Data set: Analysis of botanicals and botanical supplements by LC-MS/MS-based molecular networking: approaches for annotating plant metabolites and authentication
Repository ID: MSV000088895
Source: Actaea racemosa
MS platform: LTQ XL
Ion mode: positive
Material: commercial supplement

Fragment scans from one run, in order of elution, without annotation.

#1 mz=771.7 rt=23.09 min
strong (>30%): 653.5 711.6 712.6
medium (5-30%): 639.5 683.4 693.5 703.4 710.8 727.5 753.6

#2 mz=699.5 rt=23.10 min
strong (>30%): 638.5 639.5
medium (5-30%): 621.4 637.4 681.5 683.5
weak (<5%): 620.5 641.3 653.5 684.5

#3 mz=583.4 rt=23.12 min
strong (>30%): 405.3 433.4 451.4 523.5 565.5
medium (5-30%): 311.3 337.3 415.4 471.3 583.4

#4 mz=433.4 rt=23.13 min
strong (>30%): 415.5
medium (5-30%): 237.2 295.3 319.4 337.2 345.4 347.4 375.4 387.3 405.5

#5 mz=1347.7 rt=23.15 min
strong (>30%): 683.6 684.5 685.5 686.5
medium (5-30%): 623.5 624.5 625.5 626.6

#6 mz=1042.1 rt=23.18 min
strong (>30%): 683.4 1023.1
medium (5-30%): 684.6 702.9 703.6 711.2 981.6 982.4 1011.4 1028.3

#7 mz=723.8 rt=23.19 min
strong (>30%): 663.5 664.5
medium (5-30%): 683.4 684.4 700.7
weak (<5%): 685.6 699.8 701.6 703.5 704.6

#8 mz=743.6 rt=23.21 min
strong (>30%): 682.6 683.5
medium (5-30%): 681.7 684.5
weak (<5%): 623.5 665.5 685.5 720.5

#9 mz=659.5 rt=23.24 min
strong (>30%): 449.3 467.4 599.4 641.6
medium (5-30%): 431.3 581.4 587.6 629.5 640.8 659.5

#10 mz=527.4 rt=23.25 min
strong (>30%): 411.4 527.5
medium (5-30%): 393.3 394.5 395.4 412.4 466.6 467.4 497.5 509.4

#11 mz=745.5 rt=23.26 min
strong (>30%): 684.6 685.6
medium (5-30%): 667.6 683.7 686.5 727.6
weak (<5%): 613.5 624.5 627.6 687.5

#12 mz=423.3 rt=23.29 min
strong (>30%): 223.1 277.2 369.2
medium (5-30%): 370.3 391.3 405.4
weak (<5%): 169.0 295.2 365.3 423.2

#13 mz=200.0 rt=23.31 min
strong (>30%): 157.9 172.0
medium (5-30%): 182.0 200.1
weak (<5%): 132.0 144.0 146.0 167.0 173.1 183.0

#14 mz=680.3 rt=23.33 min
strong (>30%): 620.5 621.5 661.7
medium (5-30%): 489.5 506.6 583.7 589.5 591.7 619.6 662.4

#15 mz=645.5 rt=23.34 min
strong (>30%): 435.4 453.4 495.4 513.3 585.5
medium (5-30%): 381.4 417.4 531.4 567.5 627.5

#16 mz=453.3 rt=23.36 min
strong (>30%): 434.5 435.5
medium (5-30%): 337.2 351.4 365.4 381.3 393.6 417.4 421.3 425.5

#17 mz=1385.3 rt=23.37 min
strong (>30%): 683.6 723.4 724.5
medium (5-30%): 663.6 664.6 684.6 1047.3 1223.9 1282.1 1336.2

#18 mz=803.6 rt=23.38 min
strong (>30%): 743.6 785.5
medium (5-30%): 725.5 744.5 786.6
weak (<5%): 685.5 697.5 726.6 745.6 803.6

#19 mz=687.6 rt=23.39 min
strong (>30%): 626.6 627.5
medium (5-30%): 625.8
weak (<5%): 528.5 572.5

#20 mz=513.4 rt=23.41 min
strong (>30%): 381.3 435.5 453.4 495.2
medium (5-30%): 257.2 363.4 395.3 399.4 417.4 477.3

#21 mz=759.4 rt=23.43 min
strong (>30%): 698.5 699.5
medium (5-30%): 685.5 686.6 697.6 701.5 741.0 741.7 750.0 759.4

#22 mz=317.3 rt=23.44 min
strong (>30%): 261.1 299.1
medium (5-30%): 203.1 235.0 255.3 285.2
weak (<5%): 272.9 289.2 300.2 308.4

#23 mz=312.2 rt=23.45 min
strong (>30%): 188.1 251.2 252.0 254.2 268.2 270.8 279.1 280.3 293.4 294.4

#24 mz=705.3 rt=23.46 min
strong (>30%): 685.5 686.6
medium (5-30%): 626.5 644.6 645.5 646.5 687.5
weak (<5%): 643.7 665.5 674.8

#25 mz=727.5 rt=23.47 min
strong (>30%): 666.5 667.5
medium (5-30%): 665.6
weak (<5%): 491.4 492.5 649.6 668.5 669.5 685.4 709.7

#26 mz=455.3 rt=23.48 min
strong (>30%): 436.4
medium (5-30%): 248.1 338.3 352.3 382.3 384.3 418.4 423.1 426.5 437.5

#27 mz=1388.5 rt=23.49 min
strong (>30%): 665.5 685.5 725.5
medium (5-30%): 625.6

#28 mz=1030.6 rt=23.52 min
strong (>30%): 685.6 692.5 699.4
medium (5-30%): 639.4 659.6 691.7 712.7 1012.5
weak (<5%): 686.6 725.7

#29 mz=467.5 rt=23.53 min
strong (>30%): 449.3
medium (5-30%): 321.3 337.3 363.2 375.2 381.3 393.3 407.4 431.4 435.4

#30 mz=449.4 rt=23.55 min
strong (>30%): 431.3
medium (5-30%): 321.3 347.4 363.5 375.3 389.4 391.4 403.3 413.4 421.3

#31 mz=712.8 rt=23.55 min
strong (>30%): 665.5 699.5
medium (5-30%): 666.5 700.5
weak (<5%): 639.5 653.6 663.5 701.4

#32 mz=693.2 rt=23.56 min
strong (>30%): 639.5 685.6 686.5
medium (5-30%): 640.5
weak (<5%): 567.5 621.5 625.5 626.5 659.5 687.6

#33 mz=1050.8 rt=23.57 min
strong (>30%): 699.5 711.7 712.5
medium (5-30%): 685.5 700.5 701.5 703.4 710.8 723.5 725.5

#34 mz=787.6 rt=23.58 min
strong (>30%): 727.6 769.5
medium (5-30%): 667.4 709.5 725.7 726.5 728.6 729.6
weak (<5%): 669.6 770.7

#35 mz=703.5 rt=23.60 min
strong (>30%): 642.5 685.5
medium (5-30%): 641.7 643.5
weak (<5%): 625.6 640.7 645.5

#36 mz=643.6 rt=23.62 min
strong (>30%): 625.5 643.5
medium (5-30%): 451.5 493.4 511.4 512.5 583.6 613.4 614.6 626.5

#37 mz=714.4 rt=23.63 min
strong (>30%): 665.4 666.5 699.4 700.4 701.5 702.5
medium (5-30%): 653.4 667.5 685.5 703.6

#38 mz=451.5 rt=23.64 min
strong (>30%): 321.4 433.4
medium (5-30%): 255.3 319.3 363.4 377.4 379.4 381.3 393.3 415.4

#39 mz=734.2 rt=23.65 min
strong (>30%): 715.5 725.5
medium (5-30%): 665.5 666.5 683.5 699.4 710.7 716.5 726.5 727.5

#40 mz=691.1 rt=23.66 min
strong (>30%): 639.6 655.5 656.5 683.5
medium (5-30%): 623.6 657.5 659.4 666.6 673.4 681.5

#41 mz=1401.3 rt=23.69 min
strong (>30%): 723.4 724.5 1061.9 1062.6
medium (5-30%): 698.6 725.4 1060.6 1281.1 1340.7 1341.6

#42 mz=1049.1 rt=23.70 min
strong (>30%): 699.5 703.4 710.6 721.4
medium (5-30%): 639.5 649.5 674.5 681.4 700.5 701.7

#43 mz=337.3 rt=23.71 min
strong (>30%): 249.1 277.0 279.2 305.2 318.4 319.3
medium (5-30%): 197.1 304.2 307.3 337.2

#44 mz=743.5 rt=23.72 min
strong (>30%): 682.5 683.5
medium (5-30%): 681.8 699.5 725.4
weak (<5%): 623.4 684.6 685.5 700.5 720.5

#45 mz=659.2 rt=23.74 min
strong (>30%): 449.4 617.3 641.5
medium (5-30%): 389.4 407.5 431.4 467.5 543.5 581.3 599.5

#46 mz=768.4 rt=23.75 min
strong (>30%): 699.5 700.5
medium (5-30%): 707.4 721.5 722.6
weak (<5%): 639.3 703.5 708.6 725.6 727.6

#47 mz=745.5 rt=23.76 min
strong (>30%): 684.4 685.5 727.5
medium (5-30%): 433.4 613.5 667.5 686.7 687.5 699.5 721.7

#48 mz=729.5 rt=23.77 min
strong (>30%): 668.6
medium (5-30%): 667.8 669.5
weak (<5%): 570.5 614.5

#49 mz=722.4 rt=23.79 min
strong (>30%): 663.4 699.4 701.4
medium (5-30%): 453.5 513.4 667.4 685.7 700.4 703.5 704.7

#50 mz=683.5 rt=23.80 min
strong (>30%): 623.5
medium (5-30%): 624.5 653.4 668.5
weak (<5%): 525.4 625.4 654.5 665.5 669.6 683.5

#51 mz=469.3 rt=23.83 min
strong (>30%): 433.3 451.4
medium (5-30%): 255.2 363.4 379.3 397.3 411.5 415.5 432.3 450.4

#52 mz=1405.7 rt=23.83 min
strong (>30%): 701.6 702.5
medium (5-30%): 641.5 642.6 665.5 666.5 699.4 700.7 725.5 726.5

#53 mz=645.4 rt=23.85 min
strong (>30%): 417.4 435.5 585.5
medium (5-30%): 361.3 399.3 434.9 453.4 477.5 495.3 627.6

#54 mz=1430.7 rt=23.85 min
strong (>30%): 665.5 725.5 727.6
medium (5-30%): 667.5 726.7
weak (<5%): 666.6 685.5

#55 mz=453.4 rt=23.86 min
strong (>30%): 434.3 435.3
medium (5-30%): 337.4 351.3 380.3 406.4 416.4 417.5 424.5 425.5

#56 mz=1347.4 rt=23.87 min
strong (>30%): 643.6 644.5 685.6 686.6
medium (5-30%): 641.4 642.5 684.6 835.0 1184.3 1300.6

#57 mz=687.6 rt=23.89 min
strong (>30%): 626.6 627.5
medium (5-30%): 554.6 625.6 656.5 668.5 669.6 687.5
weak (<5%): 536.5 628.6

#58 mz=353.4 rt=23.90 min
strong (>30%): 321.2 335.3 353.3
medium (5-30%): 225.2 262.1 265.3 293.2 295.2 309.3 310.4

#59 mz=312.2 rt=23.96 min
strong (>30%): 279.2 293.3 294.2 312.5
medium (5-30%): 143.0 149.1 251.0 253.1 256.2 280.0

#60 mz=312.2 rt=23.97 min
strong (>30%): 279.1 294.2 312.5
medium (5-30%): 142.8 239.3 251.1 255.2 280.1 283.3 293.4
